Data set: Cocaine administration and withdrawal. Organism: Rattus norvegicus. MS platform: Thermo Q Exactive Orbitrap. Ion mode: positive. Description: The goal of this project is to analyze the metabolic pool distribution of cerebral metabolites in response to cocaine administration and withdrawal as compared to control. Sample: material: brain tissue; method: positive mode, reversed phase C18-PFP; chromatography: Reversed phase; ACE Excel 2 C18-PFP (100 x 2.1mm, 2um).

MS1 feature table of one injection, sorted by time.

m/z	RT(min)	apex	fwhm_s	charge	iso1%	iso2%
958.8	2.76	4.3e4	2	-	-	-
887.7	2.76	3.6e4	4	-	-	-
796.7	2.76	3.6e4	1	-	-	-
963.7	2.76	3.6e4	4	-	-	-
554.8	2.76	3.6e4	7	-	-	-
522.0	2.76	3.5e4	3	-	-	-
767.9	2.76	3.4e4	2	-	-	-
506.2	2.76	3.2e4	7	-	-	-
688.7	2.76	3.1e4	8	-	-	-
954.5	2.77	8.7e4	2	-	-	-
662.1	2.77	6.4e4	4	-	-	-
918.0	2.77	3.5e4	4	-	-	-
680.9	2.77	3.4e4	7	-	-	-
184.1	2.77	3.3e4	6	-	-	-
672.1	2.77	1.1e5	2	-	-	-
815.9	2.77	7.2e4	2	-	-	-
692.7	2.77	6.7e4	3	1	52	-
700.0	2.77	6.3e4	2	1	68	-
892.9	2.77	6.3e4	2	-	-	-
837.0	2.77	5.9e4	4	-	-	-
721.0	2.77	5.4e4	4	-	-	-
561.7	2.77	5.2e4	7	-	-	-
407.3	2.77	5.1e4	3	-	-	-
658.7	2.77	4.5e4	4	-	-	-
544.0	2.77	4.2e4	3	-	-	-
504.4	2.77	4.2e4	2	-	-	-
757.4	2.77	4.0e4	2	-	-	-
794.6	2.77	3.9e4	6	-	-	-
687.5	2.77	3.9e4	3	-	-	-
535.5	2.77	3.5e4	3	-	-	-
517.2	2.77	3.3e4	4	-	-	-
895.3	2.77	3.3e4	4	-	-	-
824.2	2.78	7.4e4	4	1	53	-
815.3	2.78	7.1e4	2	-	-	-
531.4	2.78	5.9e4	5	-	-	-
543.5	2.78	5.6e4	3	-	-	-
646.7	2.78	3.1e4	4	-	-	-
618.4	2.79	1.3e5	2	1	28	-
396.8	2.79	1.3e5	2	-	-	-
673.1	2.79	9.4e4	2	-	-	-
195.2	2.79	7.2e4	7	-	-	-
594.5	2.79	4.1e4	2	-	-	-
519.3	2.79	4.0e4	2	-	-	-
518.1	2.79	3.7e4	2	-	-	-
734.6	2.79	3.7e4	2	-	-	-
668.5	2.79	3.1e4	5	-	-	-
741.0	2.79	8.2e4	2	-	-	-
561.1	2.79	7.2e4	5	-	-	-
334.2	2.79	5.0e4	2	1	37	-
678.2	2.79	4.3e4	2	-	-	-
989.5	2.79	4.0e4	2	-	-	-
706.4	2.79	3.4e4	6	-	-	-
473.2	2.79	3.3e4	4	-	-	-
776.9	2.79	3.3e4	3	-	-	-
553.9	2.79	3.2e4	6	-	-	-
149.1	2.80	1.1e5	8	-	-	-
238.2	2.80	9.3e4	2	-	-	-
495.1	2.80	5.7e4	5	-	-	-
301.3	2.80	5.4e4	4	-	-	-
971.1	2.80	4.8e4	2	-	-	-
622.7	2.80	3.8e4	3	-	-	-
323.2	2.81	7.5e4	2	1	32	-
576.6	2.81	6.0e4	2	-	-	-
742.9	2.81	5.8e4	3	-	-	-
684.6	2.81	4.1e4	3	-	-	-
654.5	2.81	3.9e4	3	-	-	-
240.2	2.81	3.8e4	2	-	-	-
710.2	2.81	3.7e4	4	-	-	-
91.2	2.81	3.2e4	79	-	-	-
178.1	2.81	1.3e5	2	-	-	-
619.7	2.81	1.1e5	2	1	45	-
161.1	2.81	5.5e4	3	-	-	-
321.3	2.81	4.6e4	3	-	-	-
856.8	2.81	4.4e4	2	-	-	-
551.5	2.81	3.3e4	2	-	-	-
522.1	2.82	1.3e5	3	-	-	-
751.0	2.82	9.3e4	4	-	-	-
693.3	2.82	8.6e4	3	-	-	-
803.3	2.82	8.2e4	2	1	59	-
819.1	2.82	8.0e4	3	-	-	-
714.8	2.82	6.0e4	4	-	-	-
510.8	2.82	6.0e4	3	-	-	-
882.6	2.82	5.2e4	5	-	-	-
451.1	2.82	5.1e4	4	-	-	-
711.8	2.82	3.7e4	6	-	-	-
725.0	2.82	3.6e4	2	-	-	-
850.0	2.82	3.6e4	2	-	-	-
624.3	2.82	3.4e4	4	-	-	-
848.5	2.82	3.1e4	2	-	-	-
971.6	2.83	8.0e4	4	-	-	-
882.2	2.83	7.4e4	6	1	71	-
869.3	2.83	7.3e4	3	-	-	-
429.1	2.83	7.0e4	3	-	-	-
600.7	2.83	6.8e4	2	1	61	-
371.2	2.83	6.2e4	2	-	-	-
459.0	2.83	4.2e4	2	-	-	-
707.4	2.83	3.9e4	2	-	-	-
593.9	2.83	3.9e4	5	-	-	-
835.4	2.83	3.8e4	4	-	-	-
872.4	2.83	3.6e4	4	-	-	-
